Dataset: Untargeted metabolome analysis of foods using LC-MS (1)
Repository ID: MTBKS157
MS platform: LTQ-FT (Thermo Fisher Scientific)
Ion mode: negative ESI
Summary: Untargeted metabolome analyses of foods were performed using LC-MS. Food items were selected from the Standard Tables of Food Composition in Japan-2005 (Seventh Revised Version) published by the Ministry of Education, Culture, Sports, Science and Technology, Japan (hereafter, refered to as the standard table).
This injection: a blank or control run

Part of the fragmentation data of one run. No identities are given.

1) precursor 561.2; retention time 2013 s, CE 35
400.8 (52), 424.9 (135), 434.2 (53), 470.5 (71), 472.2 (999), 482.2 (86), 487.1 (87), 488.0 (86), 504.1 (374), 508.9 (49), 515.5 (131), 516.8 (51), 518.0 (121), 526.0 (205), 543.0 (238), 543.9 (209), 546.7 (87), 550.8 (287), 552.3 (598)

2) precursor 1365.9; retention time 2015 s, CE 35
1276.1 (999)

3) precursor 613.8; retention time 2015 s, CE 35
500.2 (759), 523.8 (211), 525.4 (379), 543.8 (177), 546.6 (354), 566.9 (452), 567.6 (420), 568.8 (992), 581.3 (530), 590.2 (166), 595.1 (145), 595.9 (999), 596.9 (111), 606.8 (793)

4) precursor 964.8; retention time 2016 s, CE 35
846.3 (253), 906.4 (999)

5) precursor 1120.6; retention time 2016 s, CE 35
1002.3 (999)

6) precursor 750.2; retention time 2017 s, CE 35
681.6 (92), 684.1 (610), 689.9 (999), 690.7 (82), 693.8 (139), 704.1 (340), 711.5 (158), 718.6 (691), 727.7 (194), 732.8 (70), 735.3 (271), 750.3 (270)

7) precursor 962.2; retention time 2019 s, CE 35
877.3 (454), 940.3 (254), 955.5 (999)

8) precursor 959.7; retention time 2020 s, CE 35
693.8 (999), 765.3 (115)

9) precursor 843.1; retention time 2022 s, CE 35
683.8 (336), 770.8 (214), 793.3 (999), 815.5 (180), 824.3 (449)

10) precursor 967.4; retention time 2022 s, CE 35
806.1 (404), 807.3 (381), 862.7 (148), 921.8 (999), 923.5 (266), 935.4 (612), 946.6 (263), 967.3 (382)

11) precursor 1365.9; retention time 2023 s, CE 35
1206.3 (999)

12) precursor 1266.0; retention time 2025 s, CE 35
906.1 (80), 1005.8 (65), 1106.0 (999), 1245.9 (103)

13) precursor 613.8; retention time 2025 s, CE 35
352.1 (229), 399.9 (220), 467.5 (273), 477.6 (388), 483.1 (797), 540.0 (588), 555.5 (275), 566.9 (388), 567.7 (739), 568.8 (891), 577.6 (323), 589.9 (497), 593.0 (233), 595.5 (633), 596.2 (336), 596.8 (194), 604.5 (764), 605.3 (999), 613.5 (569)

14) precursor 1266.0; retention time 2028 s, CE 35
1006.1 (187), 1105.6 (103), 1106.2 (999), 1259.6 (189)

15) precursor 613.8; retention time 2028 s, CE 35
467.6 (86), 525.9 (63), 551.6 (208), 567.0 (286), 567.8 (999), 568.8 (492), 569.6 (209), 570.2 (129), 590.1 (277), 590.8 (124), 592.6 (203), 595.8 (221)

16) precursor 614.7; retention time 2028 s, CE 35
452.0 (242), 512.0 (999), 534.4 (93), 542.2 (368), 569.1 (205), 570.6 (643), 573.3 (509), 583.4 (316), 584.5 (270), 590.4 (311), 591.5 (84), 593.6 (151), 596.5 (600), 597.2 (114), 614.5 (93)

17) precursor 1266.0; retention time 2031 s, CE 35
906.1 (198), 1005.9 (143), 1106.1 (999), 1199.4 (348), 1207.6 (222), 1235.8 (358), 1258.6 (141)

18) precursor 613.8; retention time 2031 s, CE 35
485.8 (999), 513.1 (191), 539.0 (65), 539.9 (257), 544.8 (193), 553.2 (94), 567.2 (55), 568.0 (454), 584.5 (311), 590.5 (84), 593.0 (82), 595.8 (209), 596.5 (91)

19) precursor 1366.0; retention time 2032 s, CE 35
1205.7 (999)

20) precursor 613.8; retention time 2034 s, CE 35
307.2 (97), 449.4 (46), 507.9 (70), 539.6 (201), 540.9 (172), 567.7 (999), 590.4 (150), 595.7 (162), 597.2 (75), 599.7 (70), 604.7 (91)

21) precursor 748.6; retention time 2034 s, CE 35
602.6 (999), 635.7 (164), 660.3 (110), 666.8 (273), 678.9 (909), 683.7 (238), 716.3 (510), 722.5 (236)

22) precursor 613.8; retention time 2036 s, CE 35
245.9 (57), 467.8 (91), 541.2 (211), 544.8 (207), 545.7 (74), 566.8 (241), 567.8 (999), 570.1 (69), 591.8 (136), 595.3 (711), 596.4 (589), 597.0 (187), 604.4 (94)

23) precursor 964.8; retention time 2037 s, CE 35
808.4 (320), 872.3 (999), 921.0 (402), 921.6 (263), 940.8 (165), 943.3 (284), 946.3 (357)

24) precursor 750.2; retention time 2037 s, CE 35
662.0 (82), 668.8 (131), 671.8 (361), 704.0 (74), 721.7 (809), 726.5 (999), 731.6 (205), 732.5 (593), 736.7 (197)

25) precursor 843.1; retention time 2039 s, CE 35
768.8 (121), 796.5 (170), 798.4 (330), 825.4 (159), 834.0 (999)

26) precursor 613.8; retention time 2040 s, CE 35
410.1 (71), 482.7 (79), 517.0 (174), 546.1 (213), 550.2 (142), 550.8 (53), 567.4 (999), 577.2 (197), 591.0 (275), 595.5 (859), 604.8 (220)

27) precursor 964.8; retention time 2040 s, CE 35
743.5 (772), 941.1 (999), 956.3 (908)

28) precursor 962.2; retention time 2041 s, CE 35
819.2 (419), 865.9 (999), 897.5 (386), 915.6 (335), 925.8 (269), 938.6 (723), 943.5 (641), 962.6 (185)

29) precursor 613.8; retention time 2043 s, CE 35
541.4 (177), 545.2 (58), 567.9 (311), 569.8 (999), 571.2 (72), 583.2 (71), 590.5 (291), 595.4 (330), 604.8 (434), 613.9 (66)

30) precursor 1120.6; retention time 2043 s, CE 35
1028.9 (999)
